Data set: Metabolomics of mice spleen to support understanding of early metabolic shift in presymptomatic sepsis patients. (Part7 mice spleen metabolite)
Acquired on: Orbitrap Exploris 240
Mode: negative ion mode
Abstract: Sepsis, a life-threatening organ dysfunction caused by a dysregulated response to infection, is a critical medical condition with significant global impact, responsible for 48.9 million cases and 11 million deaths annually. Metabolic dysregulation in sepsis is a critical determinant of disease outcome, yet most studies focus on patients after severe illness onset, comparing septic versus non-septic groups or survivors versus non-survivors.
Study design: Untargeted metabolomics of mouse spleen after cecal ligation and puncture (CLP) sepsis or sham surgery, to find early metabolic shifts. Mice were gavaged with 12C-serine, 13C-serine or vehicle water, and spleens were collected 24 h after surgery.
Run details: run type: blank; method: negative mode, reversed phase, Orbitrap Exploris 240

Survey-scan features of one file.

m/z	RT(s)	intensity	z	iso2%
386.040	332	1.8e5	-	-
638.916	332	1.6e5	-	-
434.980	332	9.9e4	-	-
162.839	333	5.1e5	1	37
160.842	333	5.1e5	-	-
128.878	333	2.2e5	-	-
170.833	333	1.7e5	-	-
256.955	333	1.2e5	-	-
197.902	337	2.8e5	-	-
511.793	337	1.5e5	-	-
656.715	337	1.1e5	1	14
239.903	338	1.9e5	-	-
465.787	338	1.1e5	-	-
102.949	338	3.6e5	-	-
187.873	340	1.4e5	-	-
221.842	341	1.9e5	-	-
68.996	342	5.7e5	-	-
215.869	347	2.0e6	1	60
125.873	347	1.8e6	-	-
127.870	347	1.1e6	-	-
207.837	347	7.7e5	-	-
205.840	347	6.8e5	-	-
100.934	347	6.1e5	-	-
163.847	347	2.9e5	-	-
161.850	347	2.6e5	-	-
219.863	347	2.2e5	-	-
209.834	347	2.1e5	-	-
197.808	347	1.4e5	-	-
119.908	347	1.3e5	-	-
133.907	347	1.3e5	-	-
195.811	347	1.2e5	-	-
85.947	347	1.2e5	-	-
242.887	347	1.0e5	-	-
102.949	350	3.5e5	-	-
223.902	352	1.1e5	-	-
231.871	355	1.1e5	-	-
68.996	360	6.9e5	-	-
102.949	360	3.4e5	-	-
125.873	365	1.5e6	-	-
68.996	368	7.1e5	-	-
189.858	370	1.3e5	-	-
68.996	371	7.6e5	-	-
187.861	371	1.9e5	-	-
168.836	371	1.1e5	-	-
316.801	371	1.0e5	1	-
172.830	372	9.6e4	-	-
229.874	373	2.9e5	-	-
219.845	373	2.8e5	-	-
172.868	374	2.2e5	-	-
123.878	377	1.2e5	-	-
102.949	378	3.3e5	-	-
170.871	389	3.2e5	-	-
153.900	390	1.2e5	-	-
68.996	390	7.9e5	-	-
125.873	394	1.6e6	-	-
127.870	394	9.9e5	-	-
230.843	394	1.2e5	-	-
68.996	396	8.1e5	-	-
125.873	397	1.6e6	-	-
100.934	397	6.4e5	-	-
129.867	397	1.7e5	-	-
213.873	397	1.1e5	-	-
293.885	397	1.0e5	-	-
100.934	404	3.8e5	-	-
228.846	406	1.6e5	-	-
233.861	406	1.5e5	-	-
235.858	408	1.0e5	-	-
133.907	409	1.0e5	-	-
186.114	410	3.3e5	-	-
68.996	412	9.0e5	-	-
248.887	412	1.3e5	-	-
197.890	413	1.6e5	-	-
289.141	414	1.2e5	-	-
193.877	416	2.5e5	-	-
149.887	416	2.2e5	-	-
183.848	417	3.0e5	-	-
185.845	417	1.9e5	-	-
68.996	418	1.0e6	-	-
173.082	421	3.0e5	-	-
244.985	422	2.0e5	-	-
180.989	422	1.0e5	-	-
100.934	423	4.9e5	-	-
100.934	426	7.8e5	-	-
68.996	428	1.0e6	-	-
68.996	430	1.1e6	-	-
180.973	431	4.0e5	-	-
239.093	432	1.0e5	-	-
298.943	434	8.3e6	1	4
138.020	434	8.9e5	1	-
183.005	435	1.1e5	-	-
100.934	436	1.0e6	-	-
309.963	436	2.1e5	-	-
299.935	436	1.9e5	-	-
187.098	437	1.6e6	1	-
332.020	437	1.2e5	-	-
68.996	440	1.2e6	-	-
171.103	440	4.0e5	-	-
348.051	440	2.4e5	-	-
338.023	440	2.2e5	-	-
327.994	440	1.1e5	-	-
130.944	441	1.4e5	-	-
214.145	442	9.7e4	-	-
412.207	443	1.3e6	1	-
298.214	443	2.4e5	-	-
361.209	443	6.9e5	1	-
344.219	443	3.9e5	1	-
334.190	443	2.3e5	-	-
253.192	443	1.5e5	-	-
236.096	444	2.1e5	-	-
197.963	445	1.3e5	-	-
287.198	445	1.2e5	-	-
100.934	446	1.5e6	-	-
309.101	446	2.5e5	-	-
165.979	449	1.5e5	-	-
201.113	450	1.9e5	-	-
462.878	451	9.5e4	-	-
435.958	452	1.8e5	-	-
228.161	453	1.8e5	-	-
68.996	455	1.4e6	-	-
250.976	455	2.7e5	-	-
134.987	455	1.4e5	-	-
309.101	458	2.2e5	-	-
299.198	461	1.5e5	-	-
431.229	461	1.1e5	-	-
215.129	461	2.2e5	-	-
242.176	463	1.6e6	1	-
68.996	463	1.4e6	-	-
387.099	463	2.3e5	-	-
199.134	463	1.1e5	-	-
281.027	464	1.3e5	-	-
413.975	464	1.0e5	-	-
416.208	465	1.2e5	-	-
426.968	465	9.6e4	-	-
371.901	467	9.7e4	-	-
383.982	470	1.5e6	1	12
373.953	470	5.7e5	1	43
396.960	470	1.2e5	-	-
620.764	470	1.1e5	-	-
476.776	473	1.7e5	-	-
472.834	473	5.0e5	-	-
68.996	474	1.2e6	-	-
488.238	474	1.3e5	-	-
243.890	477	2.0e5	-	-
443.831	478	1.2e5	-	-
293.176	478	5.5e5	1	-
428.070	478	2.2e5	-	-
438.099	478	1.7e5	1	-
239.067	478	9.6e4	-	-
418.041	478	9.5e4	-	-
223.901	480	1.1e5	-	-
207.139	480	9.6e5	1	-
100.934	481	2.0e6	-	-
239.129	481	2.4e5	-	-
119.908	481	2.3e5	-	-
163.897	481	1.2e5	-	-
331.249	482	2.7e5	-	-
243.160	483	1.6e5	-	-
68.996	484	1.2e6	-	-
102.949	486	3.8e5	-	-
601.324	486	1.0e5	-	-
390.044	486	3.7e5	1	-
380.015	486	3.5e5	-	-
334.010	486	1.6e5	-	-
344.038	486	1.5e5	-	-
382.012	486	1.2e5	-	-
227.165	487	1.3e5	-	-
362.049	487	1.1e5	-	-
68.996	489	1.2e6	-	-
540.822	489	2.2e5	1	-
618.764	490	2.1e5	-	-
163.847	491	1.6e5	-	-
223.901	491	1.1e5	-	-
394.889	492	4.7e5	-	-
396.891	494	1.0e5	-	-
194.082	494	3.2e5	-	-
602.793	494	9.6e4	-	-
458.001	497	1.1e6	1	17
447.972	497	4.5e5	1	42
470.979	497	1.0e5	-	-
91.912	500	1.4e5	-	-
68.996	501	1.2e6	-	-
792.690	501	1.0e5	-	-
242.944	504	1.7e5	-	-
343.260	505	2.7e5	1	-
145.931	505	2.3e6	-	-
100.934	506	1.6e6	-	-
213.915	506	4.3e5	-	-
328.213	506	1.6e5	-	-
150.876	506	1.4e5	-	-
378.918	507	1.0e5	-	-
316.948	507	1.0e5	-	-
349.836	507	1.7e5	-	-
299.234	508	9.7e4	-	-
239.067	509	3.4e5	-	-
456.862	509	1.4e5	-	-
129.867	509	1.7e5	-	-
143.935	510	1.5e5	-	-
303.913	510	1.4e5	-	-
265.148	511	4.0e6	1	5
333.135	511	2.0e5	-	-
350.125	511	1.5e5	-	-
240.872	511	1.2e5	-	-
401.123	511	1.2e5	-	-
230.843	511	1.0e5	-	-
135.902	511	2.5e6	1	-
221.947	511	1.6e6	-	-
125.873	511	1.5e6	-	-
211.918	511	1.4e6	-	-
167.928	511	7.7e5	-	-
224.896	511	5.7e5	-	-
201.889	511	4.6e5	-	-
148.879	511	4.0e5	-	-
238.875	511	3.5e5	-	-
207.837	511	3.4e5	-	-
205.840	511	3.2e5	-	-
101.941	511	3.1e5	-	-
169.925	511	2.8e5	-	-
203.886	511	2.5e5	-	-
157.899	511	2.4e5	-	-
289.934	511	2.2e5	-	-
158.908	511	2.0e5	-	-
252.916	511	1.7e5	-	-
186.904	511	1.6e5	-	-
159.897	511	1.4e5	-	-
145.924	511	1.3e5	-	-
293.885	511	1.2e5	-	-
242.887	511	9.5e4	-	-
225.897	512	2.2e6	-	-
177.957	512	7.8e5	-	-
279.905	512	2.2e5	-	-
253.919	512	1.6e5	-	-
223.901	512	1.2e5	-	-
238.937	512	1.2e5	-	-
122.894	512	1.1e5	-	-
307.856	513	2.6e5	-	-
227.894	513	6.9e5	-	-
297.153	514	2.2e6	1	4
137.899	514	7.8e5	-	-
234.924	514	4.7e5	-	-
123.902	514	2.1e5	-	-
521.774	514	1.3e5	-	-
68.996	515	1.1e6	-	-
365.140	515	1.5e5	1	-
114.918	515	1.1e5	-	-
248.904	515	3.1e5	-	-
133.907	515	1.6e5	-	-
219.863	515	1.6e5	-	-
123.878	515	1.1e5	-	-
161.850	516	1.5e5	-	-
100.934	521	2.0e6	-	-
142.914	521	2.6e5	-	-
228.846	521	1.8e5	-	-
226.892	521	1.8e5	-	-
209.834	521	1.2e5	-	-
313.239	521	2.5e5	-	-
214.867	521	1.5e5	-	-
448.132	521	1.0e5	-	-
216.864	522	1.0e5	-	-
223.901	523	9.5e4	-	-
192.993	523	4.2e5	-	-
524.849	523	1.1e5	-	-
203.906	524	2.7e5	-	-
68.996	526	1.7e6	-	-
546.199	527	1.1e6	1	-
102.949	527	4.5e5	-	-
255.929	527	1.7e5	-	-
549.201	527	1.4e5	-	-
157.931	527	1.2e5	-	-
692.204	527	1.1e5	-	-
68.996	528	2.4e6	-	-
556.228	528	2.1e6	1	15
540.234	528	4.7e5	1	14
693.211	528	2.7e5	1	27
410.299	528	2.1e5	-	-
598.240	528	1.5e5	-	-
647.205	528	1.3e5	-	-
793.136	528	1.2e5	-	-
761.199	528	1.2e5	1	-
113.989	528	1.0e5	-	-
411.305	529	2.5e7	1	4
457.311	529	2.2e7	1	5
823.618	529	3.3e6	1	17
525.299	529	2.6e6	1	5
479.293	529	2.0e6	1	8
474.301	529	1.6e6	1	-
447.282	529	1.4e6	1	35
202.079	529	1.1e6	1	-
511.231	529	9.5e5	1	9
845.600	529	8.8e5	1	19
723.482	529	7.3e5	1	-
876.530	529	6.8e5	1	21
547.281	529	6.4e5	1	6
536.171	529	5.4e5	1	58
625.223	529	5.1e5	1	34
470.288	529	4.8e5	1	-
657.161	529	4.3e5	1	29
552.234	529	4.3e5	1	35
912.507	529	4.0e5	1	49
130.944	529	4.0e5	-	-
421.227	529	3.1e5	1	-
923.543	529	3.0e5	1	28
579.218	529	2.9e5	1	-
559.237	529	2.8e5	1	34
541.264	529	2.7e5	1	51
859.595	529	2.2e5	-	-
456.304	529	1.9e5	-	-
539.173	529	1.9e5	-	-
913.586	529	1.9e5	1	-
609.251	529	1.8e5	-	-
725.149	529	1.6e5	1	43
565.239	529	1.6e5	-	-
620.223	529	1.6e5	1	-
501.202	529	1.5e5	-	-
523.289	529	1.5e5	-	-
265.148	529	1.5e5	-	-
496.284	529	1.5e5	-	-
110.976	529	1.5e5	-	-
715.200	529	1.4e5	1	-
390.906	529	1.2e5	1	-
703.166	529	1.2e5	1	55
494.229	529	1.2e5	-	-
203.087	529	1.1e5	-	-
469.264	529	1.1e5	-	-
737.498	529	9.7e4	-	-
559.176	529	2.5e5	1	-
624.215	529	2.3e5	-	-
615.268	529	2.1e5	1	-
527.275	529	1.7e5	1	-
403.953	529	1.7e5	1	-
299.919	530	7.1e5	1	-
548.195	530	2.7e5	-	-
569.206	530	1.9e5	1	-
436.132	530	1.8e5	-	-
384.161	530	1.8e5	-	-
446.162	530	1.6e5	1	-
309.174	531	2.8e6	1	1
100.934	531	2.1e6	-	-
133.906	531	9.6e4	-	-
532.020	536	8.2e5	1	23
521.991	536	3.8e5	1	45
100.934	536	1.9e6	-	-
125.873	536	1.5e6	1	-
311.169	537	4.2e6	1	4
379.156	537	2.9e5	1	-
525.087	537	1.1e5	-	-
447.144	538	9.7e4	-	-
457.099	539	1.0e5	-	-
68.996	542	1.3e6	-	-
100.934	543	1.2e6	-	-
102.949	543	3.7e5	-	-
408.101	543	2.4e5	-	-
398.072	543	1.5e5	-	-
418.130	543	1.4e5	-	-
353.200	544	2.1e6	1	5
446.161	544	7.6e5	1	-
393.249	544	4.2e5	1	-
482.138	544	1.3e5	-	-
436.132	545	8.3e5	1	31
472.109	545	5.2e5	1	66
495.115	545	2.6e5	1	34
459.139	545	2.4e5	1	-
514.148	545	1.5e5	-	-
100.934	546	2.3e6	-	-
443.332	548	1.6e5	1	-
542.249	548	1.3e5	-	-
532.220	548	1.1e5	-	-
223.902	550	1.3e5	-	-
489.214	550	1.8e5	1	-
506.205	550	1.2e5	-	-
421.227	551	3.7e6	1	3
397.227	552	1.0e6	1	-
398.072	556	7.2e5	1	62
408.101	556	4.2e5	1	33
709.991	556	1.7e5	1	28
418.130	556	1.2e5	-	-
373.204	556	1.2e5	-	-
480.103	556	1.1e5	-	-
699.962	556	9.9e4	-	-
68.996	556	1.5e6	-	-
441.253	556	6.9e5	1	-
421.078	556	2.0e5	-	-
485.279	561	4.0e5	1	-
223.901	561	9.9e4	-	-
68.996	561	1.2e6	-	-
293.179	565	1.7e6	1	5
68.996	565	1.2e6	-	-
529.305	565	2.6e5	1	-
393.172	566	3.4e5	1	-
471.115	566	1.2e5	1	-
325.184	567	4.5e6	1	3
461.159	567	1.1e5	-	-
410.162	567	1.1e5	-	-
539.102	567	9.7e4	-	-
573.332	569	1.9e5	-	-
219.951	569	9.7e4	-	-
100.934	571	2.1e6	-	-
223.901	571	1.3e5	-	-
68.996	572	1.2e6	-	-
617.358	572	1.2e5	-	-
661.385	575	1.0e5	1	-
